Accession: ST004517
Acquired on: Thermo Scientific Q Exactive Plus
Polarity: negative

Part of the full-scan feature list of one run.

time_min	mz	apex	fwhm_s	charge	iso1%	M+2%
13.13	498.284	6.7e5	6	1	29	-
13.13	457.258	5.9e5	3	1	31	-
13.13	699.138	2.1e5	5	-	-	-
13.13	449.244	1.8e5	5	1	47	31
13.13	577.135	1.5e5	2	-	-	-
13.13	539.217	1.3e5	6	1	40	43
13.13	496.268	1.2e5	3	1	40	-
13.13	810.575	1.0e5	69	-	-	-
13.13	507.332	7.4e4	7	-	-	-
13.15	392.263	5.1e5	4	1	21	-
13.15	146.966	3.7e5	5	-	-	-
13.15	527.261	3.5e5	5	1	29	-
13.15	443.349	1.5e5	3	-	-	-
13.15	825.649	1.2e5	5	1	61	-
13.15	737.158	1.2e5	11	-	-	-
13.16	656.167	6.2e5	4	1	25	-
13.16	433.332	4.1e5	5	1	23	-
13.16	575.120	4.0e5	2	1	36	-
13.16	457.296	1.1e5	5	1	30	-
13.16	535.310	8.5e4	10	1	38	-
13.16	685.143	8.3e4	7	-	-	-
13.16	607.127	7.8e4	7	-	-	-
13.18	449.327	7.8e5	6	1	31	-
13.18	495.333	6.7e5	6	1	35	-
13.18	534.344	1.1e5	6	-	-	-
13.18	501.321	1.0e5	7	1	34	-
13.18	333.136	1.6e5	5	-	-	-
13.18	763.173	1.1e5	5	1	29	-
13.18	372.147	1.1e5	5	-	-	-
13.18	157.872	8.8e4	8	-	-	-
13.18	102.949	8.4e4	27	-	-	-
13.18	431.281	7.1e4	5	-	-	-
13.20	614.123	4.8e5	3	-	-	-
13.20	146.939	4.0e5	29	-	-	-
13.20	469.227	2.4e5	5	1	26	-
13.20	504.370	2.4e5	3	1	35	-
13.20	192.929	1.5e5	28	-	-	-
13.20	277.145	1.4e5	4	-	-	-
13.20	391.226	1.3e5	31	1	23	-
13.20	540.330	1.2e5	4	-	-	-
